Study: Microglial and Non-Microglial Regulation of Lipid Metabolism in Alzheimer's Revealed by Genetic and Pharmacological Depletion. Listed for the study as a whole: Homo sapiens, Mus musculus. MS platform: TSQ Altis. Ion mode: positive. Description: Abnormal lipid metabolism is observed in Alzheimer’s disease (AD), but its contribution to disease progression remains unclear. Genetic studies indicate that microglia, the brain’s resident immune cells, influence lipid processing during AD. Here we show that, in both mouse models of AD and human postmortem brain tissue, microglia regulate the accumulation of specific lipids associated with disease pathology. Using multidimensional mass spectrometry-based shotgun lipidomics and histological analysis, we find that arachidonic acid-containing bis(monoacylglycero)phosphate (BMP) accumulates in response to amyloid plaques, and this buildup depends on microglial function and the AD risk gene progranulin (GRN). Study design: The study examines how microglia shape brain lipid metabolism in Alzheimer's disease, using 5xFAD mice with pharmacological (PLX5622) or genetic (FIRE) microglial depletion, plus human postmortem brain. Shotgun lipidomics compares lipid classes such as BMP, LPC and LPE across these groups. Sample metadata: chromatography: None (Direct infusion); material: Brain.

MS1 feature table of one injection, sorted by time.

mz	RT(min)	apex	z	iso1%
809.8	6.07	3.4e5	-	-
835.8	6.07	3.1e5	-	-
872.5	6.07	2.9e5	-	-
625.0	6.10	3.8e5	-	-
636.7	6.10	2.9e5	-	-
991.5	6.11	3.3e5	-	-
747.3	6.13	4.7e5	-	-
891.4	6.13	2.9e5	-	-
688.1	6.13	2.9e5	-	-
629.0	6.14	3.4e5	-	-
868.5	6.14	3.0e5	-	-
713.4	6.14	2.9e5	-	-
778.3	6.15	4.3e5	-	-
645.0	6.15	3.0e5	-	-
688.5	6.17	3.5e5	-	-
904.4	6.17	3.3e5	-	-
641.0	6.18	5.5e5	-	-
640.5	6.18	4.9e5	-	-
730.1	6.18	2.8e5	-	-
831.7	6.19	4.3e5	-	-
620.3	6.19	3.4e5	-	-
940.6	6.19	2.9e5	-	-
890.9	6.21	2.8e5	-	-
855.5	6.22	5.3e5	-	-
645.4	6.22	3.9e5	-	-
716.3	6.22	3.0e5	-	-
674.2	6.23	4.1e5	-	-
844.2	6.23	3.4e5	-	-
640.1	6.23	3.1e5	-	-
664.5	6.25	3.3e5	-	-
867.6	6.25	3.0e5	-	-
896.1	6.26	3.5e5	-	-
897.9	6.26	3.4e5	-	-
709.8	6.26	2.9e5	-	-
611.6	6.26	2.9e5	-	-
901.6	6.27	3.0e5	-	-
677.1	6.27	3.0e5	-	-
727.9	6.27	3.0e5	-	-
626.9	6.27	2.8e5	-	-
601.3	6.29	5.6e5	-	-
778.1	6.29	4.6e5	-	-
635.5	6.29	4.1e5	-	-
914.6	6.29	3.3e5	-	-
882.9	6.29	3.0e5	-	-
852.5	6.30	4.4e5	-	-
731.0	6.30	3.0e5	-	-
750.5	6.31	4.6e5	-	-
646.2	6.31	4.1e5	-	-
824.2	6.31	3.8e5	-	-
675.1	6.31	3.8e5	-	-
982.6	6.31	2.9e5	-	-
962.6	6.31	2.8e5	-	-
933.6	6.31	2.8e5	-	-
830.8	6.33	3.2e5	-	-
676.3	6.33	3.1e5	-	-
715.2	6.33	3.1e5	-	-
745.8	6.33	3.1e5	-	-
881.5	6.34	3.9e5	-	-
608.3	6.34	3.5e5	-	-
823.4	6.34	3.4e5	-	-
662.2	6.34	2.9e5	-	-
640.0	6.34	2.9e5	-	-
743.5	6.35	4.7e5	-	-
838.8	6.35	3.6e5	-	-
629.7	6.35	3.3e5	-	-
731.5	6.37	4.5e5	-	-
712.6	6.37	3.2e5	-	-
995.3	6.37	2.9e5	-	-
836.3	6.38	3.3e5	-	-
829.8	6.38	3.0e5	-	-
610.7	6.39	3.3e5	-	-
827.7	6.39	3.3e5	1	70
624.9	6.39	3.0e5	-	-
627.5	6.39	3.0e5	-	-
762.6	6.41	4.7e5	-	-
729.4	6.41	3.8e5	-	-
636.0	6.41	3.7e5	-	-
857.6	6.42	3.4e5	-	-
976.4	6.42	2.8e5	-	-
686.4	6.43	4.8e5	-	-
649.3	6.43	3.6e5	-	-
733.7	6.45	3.1e5	-	-
632.8	6.45	3.0e5	-	-
720.5	6.45	2.9e5	-	-
687.9	6.45	2.8e5	-	-
826.5	6.46	3.4e5	-	-
685.0	6.46	3.0e5	-	-
668.6	6.46	2.9e5	-	-
879.2	6.46	2.8e5	-	-
786.5	6.47	7.6e5	-	-
851.5	6.47	4.1e5	-	-
656.3	6.47	3.6e5	-	-
823.3	6.47	3.2e5	-	-
954.6	6.47	2.9e5	-	-
869.1	6.49	4.2e5	-	-
621.1	6.49	4.2e5	-	-
661.4	6.49	3.5e5	-	-
634.6	6.49	2.9e5	-	-
886.9	6.50	4.1e5	-	-
830.2	6.50	3.5e5	-	-
687.2	6.50	3.2e5	-	-
750.8	6.50	3.1e5	-	-
711.5	6.51	5.5e5	-	-
728.7	6.51	3.5e5	-	-
660.2	6.51	3.4e5	-	-
628.5	6.51	3.2e5	-	-
686.5	6.51	2.9e5	-	-
618.0	6.51	2.8e5	-	-
915.6	6.51	2.8e5	-	-
730.1	6.53	3.6e5	-	-
757.1	6.53	3.3e5	-	-
868.4	6.53	2.9e5	-	-
659.1	6.54	3.7e5	-	-
626.5	6.54	3.3e5	-	-
624.1	6.54	3.1e5	-	-
873.7	6.54	2.8e5	-	-
613.4	6.55	5.0e5	1	58
635.2	6.55	4.8e5	-	-
779.2	6.55	3.9e5	-	-
896.5	6.55	3.3e5	-	-
649.9	6.55	3.3e5	-	-
974.4	6.55	2.9e5	-	-
710.1	6.57	4.2e5	-	-
643.3	6.57	3.7e5	-	-
605.5	6.57	3.6e5	-	-
836.2	6.57	3.2e5	-	-
703.2	6.57	3.0e5	-	-
690.3	6.58	4.2e5	-	-
715.3	6.58	3.1e5	-	-
623.5	6.58	2.9e5	-	-
606.9	6.59	5.9e5	-	-
746.8	6.59	4.8e5	-	-
772.5	6.59	4.0e5	-	-
744.1	6.59	2.8e5	-	-
843.4	6.61	3.1e5	-	-
732.9	6.61	2.9e5	-	-
640.1	6.61	2.9e5	-	-
904.6	6.61	2.8e5	-	-
666.6	6.61	2.8e5	-	-
822.8	6.62	4.4e5	-	-
649.1	6.62	3.5e5	-	-
699.0	6.62	3.5e5	-	-
937.4	6.62	3.4e5	-	-
648.1	6.62	3.0e5	-	-
628.4	6.62	3.0e5	-	-
678.2	6.62	2.9e5	-	-
923.6	6.62	2.8e5	-	-
781.6	6.63	6.0e5	-	-
615.2	6.63	5.7e5	-	-
684.6	6.63	3.2e5	-	-
644.7	6.63	3.0e5	-	-
844.9	6.63	2.9e5	-	-
753.4	6.65	6.4e5	-	-
747.9	6.65	3.3e5	-	-
617.0	6.65	3.1e5	-	-
857.4	6.65	3.0e5	-	-
880.6	6.65	2.8e5	-	-
929.3	6.66	3.6e5	-	-
620.7	6.66	3.2e5	-	-
825.0	6.66	2.9e5	-	-
716.0	6.67	2.8e5	-	-
916.2	6.69	3.3e5	-	-
874.2	6.70	3.6e5	-	-
634.1	6.71	3.4e5	-	-
660.9	6.71	3.3e5	-	-
754.2	6.73	7.1e5	-	-
656.9	6.73	3.4e5	-	-
904.3	6.73	3.0e5	-	-
745.8	6.73	2.8e5	-	-
614.8	6.74	4.1e5	-	-
785.2	6.74	3.6e5	-	-
973.8	6.74	3.3e5	-	-
749.9	6.74	3.3e5	-	-
922.2	6.74	2.9e5	1	86
876.5	6.75	4.9e5	-	-
965.6	6.75	2.8e5	-	-
778.1	6.77	4.6e5	-	-
756.8	6.77	3.4e5	-	-
867.3	6.77	3.0e5	-	-
887.2	6.77	2.9e5	-	-
611.5	6.78	5.8e5	-	-
890.2	6.78	2.8e5	-	-
714.5	6.79	5.4e5	-	-
658.6	6.79	3.4e5	-	-
809.0	6.79	3.0e5	-	-
935.9	6.81	2.9e5	1	89
937.7	6.81	2.9e5	-	-
640.1	6.81	2.9e5	-	-
787.0	6.82	3.9e5	-	-
647.5	6.83	4.6e5	-	-
880.2	6.83	2.8e5	-	-
731.2	6.85	3.0e5	-	-
973.4	6.85	2.8e5	-	-
643.6	6.86	4.0e5	-	-
811.1	6.86	3.1e5	-	-
723.8	6.87	3.5e5	-	-
771.9	6.89	4.2e5	-	-
608.8	6.89	3.4e5	-	-
674.7	6.93	3.3e5	-	-
638.1	6.93	2.9e5	-	-
